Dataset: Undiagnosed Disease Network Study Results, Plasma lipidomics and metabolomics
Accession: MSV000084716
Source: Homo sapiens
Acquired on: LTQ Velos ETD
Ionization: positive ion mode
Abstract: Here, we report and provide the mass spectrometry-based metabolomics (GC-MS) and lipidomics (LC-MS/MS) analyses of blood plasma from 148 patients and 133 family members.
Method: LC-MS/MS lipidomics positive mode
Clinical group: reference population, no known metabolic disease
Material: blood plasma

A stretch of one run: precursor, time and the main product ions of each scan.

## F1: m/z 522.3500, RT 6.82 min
104.1068 <400>,
105.1101 <117>,
124.9997 <16>,
184.0734 <999>,
185.0770 <355>,
186.0777 <218>,
339.2799 <21>,
503.3337 <30>,
504.3349 <95>,
522.3456 <149>

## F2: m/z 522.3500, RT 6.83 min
184.0748 <331>,
185.0743 <115>,
186.0603 <41>,
502.4018 <27>,
503.4450 <999>,
504.3995 <690>

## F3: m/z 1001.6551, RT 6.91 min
104.1070 <603>,
125.0001 <19>,
184.0737 <999>,
258.1105 <32>,
299.2585 <16>,
337.2743 <15>,
464.3145 <98>,
482.3251 <589>,
502.3304 <109>,
520.3410 <601>

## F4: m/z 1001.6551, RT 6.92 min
464.3428 <134>,
482.3409 <742>,
496.3544 <48>,
502.3527 <148>,
520.3581 <999>,
521.0873 <21>,
534.3910 <55>,
585.4611 <278>,
623.4477 <316>,
942.6144 <16>

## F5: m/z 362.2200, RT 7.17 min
97.1069 <199>,
99.0311 <235>,
111.0990 <89>,
113.1513 <142>,
141.1035 <87>,
157.1720 <159>,
260.1848 <107>,
302.3334 <110>,
327.3293 <126>,
345.2118 <999>

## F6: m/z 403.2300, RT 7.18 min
273.1092 <103>,
283.2740 <530>,
284.2988 <105>,
291.3550 <48>,
329.1078 <999>,
343.2805 <151>,
361.3398 <122>,
384.3247 <60>,
385.3251 <321>,
386.1992 <127>

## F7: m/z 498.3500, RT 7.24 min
104.1069 <72>,
105.1102 <17>,
125.0000 <12>,
184.0736 <999>,
185.0772 <394>,
186.0779 <252>,
315.2796 <11>,
479.3345 <14>,
480.3357 <32>,
498.3451 <26>

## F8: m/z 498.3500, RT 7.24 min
104.1368 <15>,
124.9351 <12>,
184.0805 <880>,
185.0642 <310>,
186.0515 <61>,
478.5272 <21>,
479.3907 <999>,
480.3878 <321>

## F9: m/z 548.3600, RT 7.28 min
104.1069 <349>,
105.1102 <102>,
125.0002 <15>,
184.0736 <999>,
185.0771 <314>,
186.0779 <159>,
258.1124 <16>,
529.3477 <52>,
530.3521 <71>,
548.3607 <160>

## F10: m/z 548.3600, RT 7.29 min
184.0417 <250>,
185.0706 <69>,
186.0659 <14>,
528.4633 <14>,
529.4316 <999>,
530.3762 <316>

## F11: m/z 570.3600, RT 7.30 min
184.0910 <190>,
371.2350 <18>,
509.3654 <19>,
510.3501 <123>,
511.3682 <38>,
552.4478 <999>,
553.4649 <173>

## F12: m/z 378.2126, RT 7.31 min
99.0151 <449>,
115.0448 <302>,
157.1124 <425>,
195.0684 <218>,
248.1559 <258>,
318.1526 <284>,
343.2948 <285>,
359.3220 <257>,
360.2531 <999>,
361.1385 <852>

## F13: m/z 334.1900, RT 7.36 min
97.0537 <274>,
101.1021 <332>,
113.0421 <287>,
115.0933 <229>,
157.1350 <251>,
171.1227 <228>,
215.1791 <266>,
299.1934 <216>,
316.3159 <427>,
317.1201 <999>

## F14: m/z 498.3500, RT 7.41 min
104.1068 <245>,
105.1104 <91>,
167.9791 <37>,
184.0735 <999>,
185.0771 <402>,
186.0779 <260>,
199.1334 <22>,
255.2341 <28>,
480.3313 <33>,
498.3511 <136>

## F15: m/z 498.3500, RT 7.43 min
104.0800 <66>,
184.0400 <592>,
185.0516 <276>,
186.0435 <133>,
437.3300 <16>,
438.3403 <23>,
478.3820 <41>,
479.3426 <639>,
480.3521 <999>,
481.3413 <284>

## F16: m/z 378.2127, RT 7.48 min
97.0845 <249>,
99.1006 <313>,
111.0939 <200>,
115.0397 <228>,
123.1021 <179>,
157.0148 <317>,
195.1608 <199>,
248.1257 <186>,
360.2746 <999>,
361.2289 <622>

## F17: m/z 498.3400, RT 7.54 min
104.1070 <398>,
105.1102 <119>,
184.0736 <999>,
185.0772 <349>,
186.0779 <208>,
314.2776 <19>,
315.2817 <16>,
479.3337 <42>,
480.3354 <73>,
498.3464 <156>

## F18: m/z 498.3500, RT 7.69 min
104.1069 <472>,
105.1102 <152>,
184.0736 <999>,
185.0774 <379>,
186.0778 <241>,
314.2778 <15>,
315.2785 <21>,
479.3347 <25>,
480.3353 <94>,
498.3465 <275>

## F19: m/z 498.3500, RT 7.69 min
104.1226 <92>,
105.1383 <36>,
184.0577 <379>,
185.0408 <153>,
186.0739 <56>,
478.5027 <53>,
479.3883 <999>,
480.3664 <883>,
481.3754 <15>

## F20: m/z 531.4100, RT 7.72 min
104.1069 <458>,
105.1102 <129>,
184.0736 <999>,
185.0771 <330>,
186.0779 <176>,
347.3382 <14>,
348.3402 <18>,
512.3928 <87>,
513.3960 <127>,
531.4058 <455>

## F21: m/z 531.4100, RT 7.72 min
184.0540 <273>,
185.0483 <80>,
186.0219 <18>,
512.3920 <999>,
513.3682 <404>,
514.1481 <12>

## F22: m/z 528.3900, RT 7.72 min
104.1070 <439>,
184.0736 <999>,
258.1106 <18>,
345.3272 <15>,
510.3838 <115>,
528.3940 <468>

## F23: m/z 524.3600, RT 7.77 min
184.0736 <249>,
185.0843 <73>,
186.1505 <16>,
505.3943 <999>,
506.3512 <303>

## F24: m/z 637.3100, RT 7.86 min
337.0250 <43>,
393.0880 <137>,
394.0913 <28>,
469.1199 <31>,
525.1826 <342>,
526.1860 <126>,
581.2447 <999>,
582.2482 <450>,
583.2497 <31>,
637.3082 <278>

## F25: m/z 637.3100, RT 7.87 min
526.7245 <285>,
528.6996 <24>,
581.2642 <564>,
582.0340 <999>

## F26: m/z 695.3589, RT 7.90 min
311.2992 <185>,
393.1897 <165>,
465.3053 <243>,
565.3778 <356>,
636.5836 <141>,
637.4539 <391>,
638.5364 <323>,
656.9164 <730>,
677.6974 <415>,
686.8197 <999>

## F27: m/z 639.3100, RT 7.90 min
337.0240 <39>,
393.0869 <63>,
394.0899 <93>,
395.0922 <72>,
525.1786 <38>,
526.1843 <184>,
527.1869 <302>,
582.2465 <353>,
583.2495 <999>,
639.3123 <146>

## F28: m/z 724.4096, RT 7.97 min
453.1153 <369>,
621.0097 <399>,
638.4592 <669>,
664.5651 <359>,
675.5615 <558>,
689.5123 <454>,
690.6190 <400>,
705.5990 <450>,
706.3796 <407>,
707.4996 <999>

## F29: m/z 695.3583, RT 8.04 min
411.3104 <243>,
437.2990 <250>,
539.2839 <278>,
621.4583 <268>,
634.5964 <349>,
651.6035 <274>,
658.7402 <369>,
662.6108 <356>,
677.4606 <999>,
686.8288 <922>

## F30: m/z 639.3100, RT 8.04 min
337.0243 <31>,
393.0875 <45>,
394.0901 <84>,
395.0923 <64>,
525.1769 <29>,
526.1847 <140>,
527.1874 <300>,
582.2464 <240>,
583.2498 <999>,
639.3124 <150>

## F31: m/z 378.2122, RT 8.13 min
99.0991 <546>,
101.0660 <272>,
113.1349 <279>,
115.1172 <414>,
157.0328 <447>,
195.1451 <353>,
318.1127 <281>,
343.2297 <276>,
360.3585 <765>,
361.2738 <999>

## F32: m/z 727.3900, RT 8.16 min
304.2318 <16>,
369.1823 <90>,
397.3510 <14>,
533.6530 <14>,
557.2129 <27>,
606.1129 <14>,
613.2700 <373>,
669.3323 <999>,
670.3345 <27>,
727.3862 <404>

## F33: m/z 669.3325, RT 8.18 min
181.0264 <215>,
227.0474 <37>,
245.0944 <85>,
283.1102 <126>,
313.1206 <327>,
369.1833 <999>,
501.1450 <43>,
557.2080 <527>,
613.2706 <824>,
669.3329 <326>

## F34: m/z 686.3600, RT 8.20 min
386.2350 <44>,
401.1581 <31>,
431.2277 <21>,
626.3521 <19>,
627.3762 <19>,
628.3883 <18>,
651.4736 <33>,
667.6982 <26>,
668.8084 <121>,
669.4276 <999>

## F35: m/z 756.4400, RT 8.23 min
133.0858 <67>,
184.0728 <51>,
216.7917 <28>,
369.1824 <124>,
557.2089 <72>,
613.2696 <486>,
649.9805 <30>,
669.3323 <999>,
693.3362 <34>,
756.4387 <175>

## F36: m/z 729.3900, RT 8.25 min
641.5543 <15>,
669.6086 <130>,
670.4816 <611>,
671.4440 <999>,
710.6646 <16>,
711.7421 <36>

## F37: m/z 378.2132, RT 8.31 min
97.0173 <135>,
99.1217 <176>,
113.0928 <125>,
123.0446 <119>,
157.1144 <177>,
248.2229 <113>,
318.2325 <111>,
319.2039 <999>,
360.3002 <412>,
361.2005 <405>

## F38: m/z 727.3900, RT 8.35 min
121.9722 <38>,
123.0420 <74>,
184.0746 <46>,
195.1005 <41>,
281.1016 <37>,
369.1835 <81>,
613.2703 <344>,
631.3087 <38>,
669.3316 <999>,
727.3865 <316>

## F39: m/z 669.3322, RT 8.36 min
181.0263 <213>,
245.0942 <73>,
283.1100 <127>,
313.1204 <304>,
369.1830 <999>,
383.1988 <37>,
501.1445 <41>,
557.2075 <548>,
613.2698 <807>,
669.3317 <309>

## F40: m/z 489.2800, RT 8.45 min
317.2242 <116>,
401.2367 <120>,
429.2358 <207>,
431.3671 <118>,
453.3521 <180>,
454.4027 <118>,
470.4128 <126>,
471.4132 <999>,
472.3341 <444>,
480.7901 <361>

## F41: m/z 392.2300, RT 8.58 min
97.0720 <245>,
149.0475 <538>,
149.9998 <280>,
157.0831 <241>,
279.2136 <355>,
280.2051 <347>,
357.2745 <310>,
373.4435 <387>,
374.3371 <999>,
375.2150 <915>

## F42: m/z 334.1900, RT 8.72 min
101.1318 <245>,
113.1464 <234>,
123.1391 <161>,
157.0407 <166>,
169.1427 <294>,
171.1030 <309>,
215.1292 <207>,
299.2674 <376>,
316.2849 <543>,
317.1447 <999>

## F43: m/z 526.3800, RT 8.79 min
124.9554 <16>,
184.0800 <999>,
185.0851 <395>,
186.0700 <200>,
199.1216 <25>,
283.2738 <50>,
506.4451 <36>,
507.4441 <517>,
508.4009 <911>,
509.4044 <121>

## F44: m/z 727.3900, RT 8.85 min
325.2685 <352>,
425.3358 <345>,
483.1631 <312>,
597.2759 <901>,
639.4587 <362>,
667.4664 <455>,
668.6747 <303>,
669.4916 <786>,
709.5521 <999>,
710.6573 <385>

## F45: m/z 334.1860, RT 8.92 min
97.0501 <557>,
99.0243 <284>,
101.0508 <451>,
115.1143 <411>,
149.0531 <304>,
157.1330 <284>,
171.1208 <325>,
215.0777 <355>,
316.2471 <506>,
317.2361 <999>

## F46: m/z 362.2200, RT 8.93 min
97.1351 <121>,
99.0976 <136>,
101.0565 <123>,
113.0581 <184>,
157.0647 <124>,
302.2190 <112>,
327.3131 <141>,
343.3655 <102>,
344.2789 <330>,
345.2410 <999>

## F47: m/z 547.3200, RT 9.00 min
417.2492 <146>,
459.4040 <135>,
487.2817 <999>,
488.2849 <385>,
489.2710 <97>,
511.4162 <90>,
512.2037 <104>,
528.4997 <344>,
529.3911 <845>,
530.2829 <375>

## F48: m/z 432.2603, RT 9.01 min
123.1455 <50>,
303.2964 <44>,
321.0178 <45>,
373.3011 <81>,
375.3444 <73>,
387.4268 <82>,
397.3155 <96>,
414.5103 <90>,
415.3497 <999>,
416.2520 <448>

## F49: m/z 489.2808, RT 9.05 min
133.0863 <37>,
146.9820 <924>,
147.9852 <116>,
317.1031 <38>,
341.3055 <87>,
342.3090 <538>,
343.3117 <86>,
444.2571 <99>,
445.3370 <47>,
489.2835 <999>

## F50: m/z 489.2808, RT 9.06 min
146.9643 <572>,
342.3181 <502>,
343.4057 <210>,
377.1141 <166>,
431.2164 <218>,
445.3059 <212>,
470.3299 <181>,
471.3112 <999>,
472.2349 <536>,
480.8325 <500>

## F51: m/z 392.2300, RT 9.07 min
99.0029 <217>,
113.1004 <314>,
149.0162 <380>,
157.0743 <267>,
279.1298 <313>,
280.1017 <310>,
357.2420 <427>,
373.3310 <207>,
374.3601 <671>,
375.3099 <999>

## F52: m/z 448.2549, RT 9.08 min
95.0853 <62>,
97.1011 <38>,
109.1012 <45>,
123.1170 <32>,
124.9999 <509>,
163.0156 <999>,
164.0191 <125>,
181.0262 <242>,
311.2951 <76>,
312.2980 <49>

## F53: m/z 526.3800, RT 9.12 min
184.0943 <258>,
185.0352 <85>,
186.0332 <22>,
506.4852 <24>,
507.4005 <999>,
508.3819 <376>

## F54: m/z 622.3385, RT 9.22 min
459.3515 <40>,
481.5076 <30>,
503.2670 <112>,
506.3462 <153>,
562.3578 <999>,
563.3335 <126>,
603.6599 <39>,
604.5007 <119>,
605.4455 <64>,
613.6834 <33>

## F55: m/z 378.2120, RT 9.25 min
97.1027 <272>,
99.0582 <488>,
113.0350 <338>,
115.0512 <381>,
157.0715 <735>,
318.1552 <290>,
343.2876 <261>,
359.2571 <373>,
360.2892 <964>,
361.1784 <999>

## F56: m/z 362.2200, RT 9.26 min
98.9712 <165>,
101.1408 <75>,
113.0484 <125>,
132.1439 <75>,
157.1336 <80>,
302.1679 <54>,
327.1596 <72>,
343.2223 <67>,
344.2607 <258>,
345.1617 <999>

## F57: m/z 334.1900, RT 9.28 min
97.1122 <284>,
101.1338 <326>,
113.1407 <212>,
115.1127 <333>,
157.0510 <251>,
169.1151 <269>,
171.1243 <352>,
215.1652 <200>,
316.3093 <546>,
317.1805 <999>

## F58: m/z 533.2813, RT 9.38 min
403.3442 <167>,
445.4217 <247>,
473.2807 <464>,
475.3807 <171>,
497.4347 <205>,
498.3767 <118>,
514.5638 <219>,
515.4413 <999>,
516.4086 <225>,
524.8530 <181>

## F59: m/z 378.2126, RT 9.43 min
97.0160 <197>,
99.0043 <362>,
113.1303 <197>,
115.0704 <237>,
123.0899 <229>,
157.0658 <431>,
248.0448 <220>,
343.2860 <229>,
360.2852 <800>,
361.1651 <999>

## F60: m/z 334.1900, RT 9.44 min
101.0968 <281>,
111.1034 <144>,
113.1440 <158>,
115.1209 <166>,
149.0784 <124>,
169.1918 <179>,
171.1562 <186>,
299.0435 <176>,
316.3012 <380>,
317.1907 <999>
